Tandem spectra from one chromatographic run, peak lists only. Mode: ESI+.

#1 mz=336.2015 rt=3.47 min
{"Mz": [120.085,86.102,166.091,177.107,223.112,110.076,70.071,161.111,107.054,196.101,84.086,320.201,147.051,162.060,207.070,136.081,119.053,175.125], "rel_int": [1000,854,582,289,217,207,178,168,150,146,141,116,116,115,114,112,111,105]}

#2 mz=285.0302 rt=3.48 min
{"Mz": [108.049,156.016,92.055,110.065,130.021,109.052,157.019,120.059,93.059,65.045,132.017,158.011,219.047,152.022], "rel_int": [1000,998,770,105,102,68,67,59,47,44,36,31,22,21]}

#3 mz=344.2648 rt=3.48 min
{"Mz": [86.102,185.169,229.159,72.087,183.153,70.071,245.188,120.085,110.077,187.149,199.185,298.072,186.172,233.153,132.106,87.105,129.107,84.087], "rel_int": [1000,476,272,229,110,98,91,88,74,71,70,57,53,48,45,42,40,38]}

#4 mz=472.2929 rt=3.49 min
{"Mz": [236.132,206.121,137.064,277.195,235.147,455.257,237.135,324.231,276.210,307.205,306.221,294.221,207.125,205.137,72.086,107.053,223.148,220.137], "rel_int": [1000,999,231,214,198,178,176,152,150,148,146,141,134,129,105,84,77,69]}

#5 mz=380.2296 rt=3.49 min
{"Mz": [187.148,86.102,142.127,120.085,143.123,188.151,101.076,166.090,253.170,110.076,279.137,74.065,124.116,267.138,72.086,215.141,169.138,185.170], "rel_int": [1000,289,190,92,91,90,87,71,70,59,51,49,41,38,37,36,32,25]}

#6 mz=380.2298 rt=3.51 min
{"Mz": [187.148,86.101,142.127,166.090,120.085,253.168,101.075,110.076,188.151,143.122,74.065,279.138,267.137,215.141,72.086,169.137,70.072,223.157], "rel_int": [1000,331,179,117,115,93,87,82,78,75,73,66,63,50,39,39,30,29]}

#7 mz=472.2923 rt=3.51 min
{"Mz": [206.122,236.132,137.064,306.221,277.195,307.207,235.148,324.232,237.134,455.258,205.137,207.125,72.086,86.101,294.220,276.210,469.162,107.053], "rel_int": [1000,951,253,172,170,160,158,156,150,147,133,132,129,118,103,94,74,73]}

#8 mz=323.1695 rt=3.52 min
{"Mz": [164.075,136.080,110.075,124.080,120.085,182.085,152.075,86.102,165.078,147.120,126.095,107.054,130.090,159.096,133.107,96.087,84.086,131.092], "rel_int": [1000,525,235,228,200,190,109,104,100,98,81,75,70,65,65,60,54,51]}

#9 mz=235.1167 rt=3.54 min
{"Mz": [191.085,173.074,147.096,217.101,161.112,189.105,118.070,145.081,146.088,174.079,91.059,192.088,123.048,218.103,162.083,163.092,120.084,202.075], "rel_int": [1000,471,456,407,298,224,220,211,105,101,71,70,60,49,46,45,42,41]}

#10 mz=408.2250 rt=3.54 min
{"Mz": [120.085,86.102,166.090,231.116,277.123,215.143,230.133,84.050,110.076,147.116,197.133,136.080,186.098,293.086,196.150,243.135,132.106,84.086], "rel_int": [1000,707,574,522,398,356,254,201,187,186,184,144,142,142,136,135,128,124]}

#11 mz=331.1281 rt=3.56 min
{"Mz": [149.064,123.049,161.064,152.075,295.101,150.067,165.058,121.069,280.076,170.084,177.060,225.094,259.120,249.095,162.068,175.081,86.102,277.087], "rel_int": [1000,365,352,140,97,87,87,71,46,42,40,39,37,37,37,33,33,28]}

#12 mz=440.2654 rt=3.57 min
{"Mz": [147.048,206.121,204.106,294.221,277.195,120.086,201.059,323.094,187.148,274.194,229.158,292.206,148.052,86.102,203.121,256.065,119.054,275.181], "rel_int": [1000,561,516,346,280,207,155,137,135,104,102,102,97,95,88,85,81,81]}

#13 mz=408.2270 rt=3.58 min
{"Mz": [120.086,86.101,215.143,277.121,166.090,231.116,102.059,110.076,197.133,84.050,196.146,249.129,129.105,186.094,188.078,173.132,136.078,147.119], "rel_int": [1000,593,428,371,354,294,190,184,176,160,153,142,137,105,98,91,80,78]}

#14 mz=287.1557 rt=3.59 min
{"Mz": [215.129,108.049,156.016,92.055,110.075,120.086,130.069,158.066,216.134,135.085,123.087,119.089,95.092,107.088,157.088,146.066,175.119,147.084], "rel_int": [1000,251,229,207,117,90,89,77,72,69,54,53,51,50,50,48,47,46]}

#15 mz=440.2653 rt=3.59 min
{"Mz": [147.048,204.105,206.122,323.094,201.059,292.205,294.221,277.194,120.086,256.064,148.052,275.179,422.160,229.158,291.068,86.102,119.054,324.096], "rel_int": [1000,592,420,418,298,274,172,167,154,138,129,127,127,119,113,110,102,96]}

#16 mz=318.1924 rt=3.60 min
{"Mz": [159.096,144.085,132.085,130.070,170.064,160.100,301.160,228.052,142.069,228.117,271.111,133.090,86.102,120.086,130.090,214.103,299.119,145.088], "rel_int": [1000,370,361,174,151,90,59,58,55,38,35,30,28,24,24,23,22,22]}

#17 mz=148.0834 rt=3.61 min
{"Mz": [106.070,130.070,148.080,103.059,94.070,120.085,105.050,131.072,95.055,91.060,107.073,118.069,104.059,79.059,128.054,117.062,105.072,119.077], "rel_int": [1000,810,680,506,225,199,138,93,84,77,75,69,68,58,50,48,38,36]}

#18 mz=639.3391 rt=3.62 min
{"Mz": [263.143,313.179,331.189,295.169,323.163,341.173,116.075,236.115,279.138,265.158,293.153,120.085,218.106,470.231,349.199,440.221,359.185,264.145], "rel_int": [1000,519,390,388,375,344,304,275,272,253,244,238,223,194,183,174,169,160]}

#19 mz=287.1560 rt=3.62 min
{"Mz": [215.129,216.133,108.049,158.065,156.015,110.076,92.056,243.157,217.135,119.089], "rel_int": [1000,102,42,38,36,33,24,24,23,21]}

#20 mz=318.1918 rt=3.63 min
{"Mz": [159.096,132.085,144.085,170.064,130.069,160.100,142.069,158.123,133.088,301.156,146.066,145.088,120.085,130.091,86.102], "rel_int": [1000,393,278,175,169,79,54,43,42,39,38,32,27,25,20]}

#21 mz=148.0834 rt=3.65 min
{"Mz": [106.070,130.069,148.080,103.059,94.070,105.049,120.085,131.072,118.070,79.059,104.059,95.055,107.074,77.045,105.076,91.059,119.076,128.047], "rel_int": [1000,637,592,292,126,121,120,90,67,58,54,53,49,48,39,38,24,23]}

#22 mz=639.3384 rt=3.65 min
{"Mz": [263.143,236.117,313.179,349.200,295.169,331.189,377.195,116.075,341.174,323.163,265.158,218.106,120.085,293.153,359.184,279.138,264.146,187.149], "rel_int": [1000,783,468,460,377,354,330,313,293,282,252,230,226,223,203,195,186,161]}

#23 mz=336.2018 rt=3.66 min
{"Mz": [120.085,143.123,86.102,166.090,177.107,110.076,121.089,147.118,130.089,126.026,91.058,148.081,84.087,203.122,158.101,302.175,208.065,206.102], "rel_int": [1000,661,511,194,108,103,97,59,46,37,37,35,35,35,33,32,31,31]}

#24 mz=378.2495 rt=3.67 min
{"Mz": [86.102,185.169,120.085,72.086,217.140,172.120,166.090,169.138,213.163,187.150,110.075,70.071,176.110,265.161,331.172,279.174,121.088,124.117], "rel_int": [1000,694,600,245,186,174,167,107,88,74,72,71,64,62,61,60,58,56]}

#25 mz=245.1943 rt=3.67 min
{"Mz": [86.102,163.151,107.089,93.075,69.076,121.106,119.090,105.073,135.123,153.073,128.067,91.059,95.090,96.084,109.105,169.076,209.161,153.098], "rel_int": [1000,226,222,120,105,93,92,87,82,73,66,56,54,54,54,48,46,45]}

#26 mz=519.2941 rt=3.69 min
{"Mz": [211.148,263.143,116.075,120.086,239.143,229.157,86.101,118.091,231.174,257.153,173.133,259.169,212.152,201.128,264.143,159.095,199.185,183.153], "rel_int": [1000,667,610,604,408,378,323,314,270,217,198,166,127,102,90,87,77,75]}

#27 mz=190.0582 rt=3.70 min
{"Mz": [144.049,162.059,116.054,89.044,145.052,163.062,117.057], "rel_int": [1000,847,692,91,79,64,52]}

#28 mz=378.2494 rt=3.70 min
{"Mz": [120.085,86.102,185.169,72.087,166.092,263.144,217.140,121.089,172.119,176.110,187.147,233.165,186.173,87.105,279.173,110.074,183.152,213.163], "rel_int": [1000,947,690,276,230,203,192,141,116,88,84,81,71,71,70,67,66,60]}

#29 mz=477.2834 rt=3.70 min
{"Mz": [187.148,120.085,263.143,354.231,215.143,116.075,126.027,193.126,175.116,147.121,188.151,86.101,264.145,157.106,355.233,165.131,144.106,216.146], "rel_int": [1000,339,326,320,310,304,159,153,130,130,124,77,75,75,50,45,44,43]}

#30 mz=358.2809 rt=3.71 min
{"Mz": [86.102,199.184,245.191,120.086,110.074,87.106,289.165,132.106,228.054,130.069,159.099,227.178,84.087,69.078,326.169,136.083,116.075,123.047], "rel_int": [1000,411,123,86,66,64,57,51,50,38,37,37,36,29,28,27,26,26]}

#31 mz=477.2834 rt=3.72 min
{"Mz": [187.148,120.085,263.143,116.075,215.143,188.152,354.231,86.102,264.146,142.127,216.146,193.126,121.089,126.026,101.076,175.116,147.121,143.123], "rel_int": [1000,389,311,304,300,108,72,67,55,46,38,38,37,37,34,32,32,26]}

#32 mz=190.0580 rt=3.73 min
{"Mz": [144.049,162.060,116.054,89.044,163.063,145.053,117.057], "rel_int": [1000,921,693,76,71,68,48]}

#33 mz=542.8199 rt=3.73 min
{"Mz": [171.153,120.086,136.080,235.117,199.148,147.117,72.086,308.128,86.102,390.240,157.138,159.118,246.184,187.113,316.170,290.118,172.158,182.084], "rel_int": [1000,661,520,335,316,241,229,226,214,205,177,171,145,139,136,127,122,121]}

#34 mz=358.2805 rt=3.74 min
{"Mz": [86.102,199.185,120.085,245.190,110.076,295.074,147.122,87.105,132.106,107.089,151.118,289.167,130.070,95.054,199.153,156.084,70.071,200.187], "rel_int": [1000,448,212,154,112,87,84,55,54,48,47,46,44,41,41,41,40,40]}

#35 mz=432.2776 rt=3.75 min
{"Mz": [136.080,86.102,273.127,279.102,187.112,159.097,215.106,147.117,251.105,378.169,130.090,260.201,255.115,170.063,173.133,129.108,216.125,274.130], "rel_int": [1000,627,507,452,383,301,268,242,179,174,164,143,133,130,129,122,119,112]}

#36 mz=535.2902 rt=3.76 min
{"Mz": [245.153,263.143,132.070,116.075,120.085,225.164,273.148,253.159,86.102,130.091,246.157,243.175,264.146,112.081,227.144,121.090,226.167,110.076], "rel_int": [1000,687,599,505,453,376,363,226,188,138,118,111,108,78,56,54,52,46]}

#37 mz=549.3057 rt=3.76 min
{"Mz": [146.086,259.169,263.143,287.164,116.075,239.179,120.085,100.081,260.172,267.173,264.146,147.089,86.102,434.230,288.166,241.158,240.183,144.106], "rel_int": [1000,727,559,409,317,261,253,139,116,111,90,82,72,69,61,58,47,41]}

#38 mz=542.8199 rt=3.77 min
{"Mz": [239.179,120.086,171.153,86.102,136.080,187.113,267.174,72.086,199.148,314.176,147.118,215.143,229.157,215.106,263.143,201.128,144.107,110.077], "rel_int": [1000,797,529,450,422,331,320,246,233,228,222,217,201,198,190,190,189,189]}

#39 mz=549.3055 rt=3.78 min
{"Mz": [146.086,259.169,263.143,287.164,116.075,120.086,239.179,100.081,260.173,267.174,147.089,264.146,86.102,288.167,144.107,434.233,240.182,241.158], "rel_int": [1000,675,449,328,308,254,243,134,102,87,73,73,70,61,50,47,47,46]}

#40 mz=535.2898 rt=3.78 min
{"Mz": [245.153,263.143,132.071,120.086,116.075,225.164,273.149,253.159,86.102,130.091,246.157,243.174,264.145,112.080,136.080,159.093,271.167,187.148], "rel_int": [1000,718,589,581,539,401,372,240,171,159,144,138,94,84,76,74,69,55]}

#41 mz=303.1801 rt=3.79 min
{"Mz": [180.106,133.069,124.081,120.087,138.097,257.135,147.085,107.091,134.100,181.110,121.071,84.087,93.074,110.074,121.100,301.076,145.106,191.111], "rel_int": [1000,283,241,156,148,115,114,109,89,88,80,78,77,77,73,68,65,64]}

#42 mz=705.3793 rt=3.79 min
{"Mz": [328.173,197.133,279.137,427.240,169.138,329.175,399.248,428.242,198.136,280.140,203.127,330.174,263.142,362.211,400.248,86.101,378.204,120.086], "rel_int": [1000,916,409,400,345,236,191,149,112,109,67,63,63,60,54,52,50,43]}

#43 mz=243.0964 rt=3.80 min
{"Mz": [172.091,198.070,216.081,170.076,145.081,200.086,130.070,173.093,199.072,217.084,190.101,157.070,118.070,103.060,197.085,171.078], "rel_int": [1000,816,670,262,188,130,91,89,85,59,46,44,42,38,31,21]}

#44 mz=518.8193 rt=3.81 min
{"Mz": [120.085,86.102,211.148,263.143,118.092,147.118,116.076,140.076,201.128,185.096,231.174,233.168,239.141,221.133,129.107,110.075,259.166,260.201], "rel_int": [1000,695,623,455,427,408,406,366,343,291,286,279,263,260,252,232,231,226]}

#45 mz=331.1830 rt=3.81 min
{"Mz": [259.155,269.192,287.204,260.158,241.199,211.151,259.209,251.182,137.100,145.105,171.119,209.139,147.120,110.076,145.066,131.092,185.133,315.195], "rel_int": [1000,133,101,88,68,61,55,54,48,43,37,37,33,31,29,28,28,27]}

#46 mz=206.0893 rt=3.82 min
{"Mz": [146.065,128.054,132.049,147.067,145.069,129.055,118.069], "rel_int": [1000,303,122,67,37,27,20]}

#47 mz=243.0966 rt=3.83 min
{"Mz": [172.091,198.070,216.080,170.075,145.081,200.086,130.070,199.073,173.094,217.083,103.058,118.070,157.069,190.101,171.080,197.087,182.074], "rel_int": [1000,826,629,289,245,173,148,97,80,70,61,58,49,39,33,28,20]}

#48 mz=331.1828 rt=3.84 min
{"Mz": [259.155,260.158,251.183,269.192,273.171,120.084,143.091,287.206,137.099,147.123,315.199,121.107,187.117,110.077,159.120,157.105,259.206,149.100], "rel_int": [1000,130,104,88,70,51,48,46,45,45,43,41,36,35,34,31,30,30]}

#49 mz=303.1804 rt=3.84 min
{"Mz": [180.106,124.080,120.087,255.117,110.077,257.131,138.094,181.109,256.097,147.120,121.095,136.079,133.070,169.103,229.136,199.121,131.092,175.116], "rel_int": [1000,305,198,198,118,113,109,93,90,89,88,76,73,73,71,68,67,66]}

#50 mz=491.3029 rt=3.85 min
{"Mz": [120.085,238.078,187.112,269.164,263.142,166.056,200.143,152.043,86.102,110.076,108.016,187.148,180.036,279.174,143.122,159.095,126.026,155.121], "rel_int": [1000,905,468,466,450,406,307,306,299,275,274,253,243,242,231,228,189,182]}

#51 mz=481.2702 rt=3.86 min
{"Mz": [356.246,126.026,85.034,231.163,357.250,302.146,269.177,110.076,223.160,149.137,225.164,167.147,144.107,251.154,355.261,120.086,315.183,180.106], "rel_int": [1000,466,334,287,222,199,191,188,184,165,136,124,123,123,118,108,103,103]}

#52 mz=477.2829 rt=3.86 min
{"Mz": [356.247,187.148,120.085,126.027,263.143,110.076,215.144,85.034,231.162,116.076,223.158,251.154,86.101,302.146,167.147,149.137,180.106,147.117], "rel_int": [1000,963,485,482,323,315,309,302,297,296,263,246,235,229,186,178,162,157]}

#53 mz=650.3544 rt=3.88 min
{"Mz": [247.132,360.216,263.143,388.212,342.205,116.075,535.278,120.086,274.144,213.164,100.081,248.136,241.159,361.219,229.122,389.215,370.198,316.190], "rel_int": [1000,606,392,336,177,173,139,135,118,116,113,112,111,109,107,98,91,79]}

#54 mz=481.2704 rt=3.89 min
{"Mz": [356.246,126.027,120.085,85.033,110.076,231.161,149.137,269.180,357.251,173.133,167.147,302.146,355.263,86.102,223.159,144.107,180.106,251.153], "rel_int": [1000,531,338,325,318,304,260,243,239,232,215,195,183,176,171,142,134,132]}

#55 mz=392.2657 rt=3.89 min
{"Mz": [159.096,86.102,199.184,130.069,120.086,245.097,144.085,170.063,132.085,377.285,217.100,188.075,160.099,166.093,269.158,110.075,123.121,119.090], "rel_int": [1000,612,363,301,245,228,184,181,162,112,104,100,98,81,80,78,75,71]}

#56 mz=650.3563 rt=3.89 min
{"Mz": [247.133,360.217,388.213,263.143,274.144,342.204,100.081,120.085,116.075,535.280,248.135,229.122,361.219,213.164,229.158,241.158,316.192,370.202], "rel_int": [1000,528,353,318,184,183,173,157,156,156,140,116,97,95,92,91,80,77]}

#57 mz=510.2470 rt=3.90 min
{"Mz": [357.226,120.086,86.102,331.212,229.160,260.062,110.077,180.106,358.232,273.170,136.081,376.145,434.187,188.040,215.129,209.137,197.132,201.128], "rel_int": [1000,727,589,433,338,332,304,297,275,271,264,238,232,230,221,210,201,196]}

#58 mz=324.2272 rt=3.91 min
{"Mz": [133.106,105.075,131.090,149.101,147.121,86.102,132.106,175.115,193.126,91.060,119.090,151.080,109.070,151.115,107.090,157.106,129.072,93.075], "rel_int": [1000,563,458,432,385,315,252,241,228,223,198,192,179,169,163,120,98,97]}

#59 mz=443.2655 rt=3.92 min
{"Mz": [206.121,295.205,130.127,278.178,107.054,207.124,277.194,296.209,136.081,185.169,149.064,86.102,173.134,279.183,171.153,213.166,245.189,120.086], "rel_int": [1000,427,249,232,157,132,92,83,63,62,50,43,41,34,33,30,29,29]}

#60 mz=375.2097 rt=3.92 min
{"Mz": [303.181,304.186,120.086,263.141,305.189,86.102,189.096,119.091,245.140,129.105,273.187,303.124,170.065], "rel_int": [1000,129,91,47,29,26,25,24,23,22,22,22,20]}

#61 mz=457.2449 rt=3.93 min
{"Mz": [206.122,309.184,126.096,144.106,107.054,229.159,292.159,143.123,291.173,207.125,310.187,86.102,125.112,149.064,187.148,293.161,199.185,130.092], "rel_int": [1000,475,308,295,173,167,162,140,137,126,94,59,51,50,46,40,30,29]}

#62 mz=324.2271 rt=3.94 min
{"Mz": [133.106,149.101,131.090,105.074,147.121,86.101,91.060,175.115,132.104,119.090,151.080,109.070,121.106,157.106,129.075,151.117,93.074,193.128], "rel_int": [1000,603,590,564,422,388,320,312,276,269,237,223,189,161,151,147,147,127]}

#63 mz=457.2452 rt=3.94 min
{"Mz": [206.121,309.184,229.158,126.096,144.107,292.158,107.054,291.174,207.126,143.122,86.102,310.188,199.185,230.161,149.064,187.148,70.072,125.113], "rel_int": [1000,472,401,316,308,208,189,146,132,127,96,88,78,71,56,52,52,42]}

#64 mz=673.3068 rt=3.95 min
{"Mz": [344.176,343.168,548.208,469.259,345.180,549.210,470.264,468.251,550.211,346.182], "rel_int": [1000,395,312,291,198,110,97,51,34,26]}

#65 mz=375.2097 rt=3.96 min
{"Mz": [303.181,120.085,304.185,170.063,110.077,132.086,280.021,159.098,344.175,107.090,279.010,126.098,86.102,273.163,109.106,263.140,93.073,119.091], "rel_int": [1000,108,87,81,77,74,48,47,44,44,41,38,36,35,34,32,30,28]}

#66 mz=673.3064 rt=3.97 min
{"Mz": [344.176,343.168,548.208,469.259,345.180,549.210,470.263,468.251,346.182,281.009,550.211], "rel_int": [1000,394,313,244,199,92,74,51,26,22,22]}

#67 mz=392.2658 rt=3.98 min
{"Mz": [120.086,86.102,199.184,279.174,166.089,233.168,377.282,359.272,390.180,317.163,121.089,318.163,87.105,227.180,342.248,175.079,253.163,72.087], "rel_int": [1000,990,338,236,155,154,137,111,101,100,90,82,75,71,70,59,58,56]}

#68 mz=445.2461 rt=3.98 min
{"Mz": [250.148,267.174,137.064,251.151,179.074,268.178,72.087,138.068,206.121,86.102,120.085,207.125,173.134,180.078,301.158,249.165,151.082,295.206], "rel_int": [1000,712,650,170,139,103,70,64,53,39,33,28,27,26,26,25,24,22]}

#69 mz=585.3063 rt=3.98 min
{"Mz": [166.054,295.169,120.085,138.059,167.057,541.266,116.075,126.060,86.102,251.141,122.065,229.159,323.163,108.049,263.143,296.168,542.270,201.128], "rel_int": [1000,238,142,114,92,87,72,69,58,58,52,51,49,45,45,38,38,34]}

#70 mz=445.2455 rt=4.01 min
{"Mz": [250.148,137.064,267.174,206.122,253.159,140.076,120.085,173.134,179.075,251.151,72.087,124.080,86.101,295.205,207.125,185.095,235.149,209.134], "rel_int": [1000,764,605,349,334,252,174,169,168,149,123,115,112,110,88,82,82,79]}

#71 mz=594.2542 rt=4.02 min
{"Mz": [478.265,335.240,460.254,479.268,208.068,353.251,336.244,126.027,461.258,227.147,317.230,480.267,253.162,354.254,352.161,378.176,229.163,496.276], "rel_int": [1000,793,628,295,247,220,208,202,180,176,136,88,88,56,54,54,48,45]}

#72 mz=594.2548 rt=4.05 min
{"Mz": [478.265,335.240,460.254,479.268,208.068,353.251,336.243,126.026,461.257,227.147,317.230,253.162,480.266,354.255,378.175,352.161,462.256,229.162], "rel_int": [1000,787,641,290,253,229,208,199,186,163,145,118,74,59,58,57,51,49]}

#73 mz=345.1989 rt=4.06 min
{"Mz": [273.170,274.174], "rel_int": [1000,127]}

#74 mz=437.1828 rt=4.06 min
{"Mz": [378.100,420.146,379.103,366.102,349.074,421.146,437.177,434.216,120.086,164.075,180.105,124.044,206.120,189.128,380.107,435.202,182.086,126.025], "rel_int": [1000,359,247,156,107,104,101,76,73,64,63,61,61,57,57,55,54,50]}

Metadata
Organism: Mus musculus
Mass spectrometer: impact
This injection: material: feces; health: Chagas disease (infected); extract: 50% methanol; infection phase: post; latitude and longitude as deposited: 32.84 N, 117.26 W; treatment: Trypanosoma cruzi infection (CL+Luc); method: LC-MS C18 positive ESI, maXis Impact; time: day 24 post-infection
Keywords: Chagas, fecal, Trypanosoma cruzi
Repository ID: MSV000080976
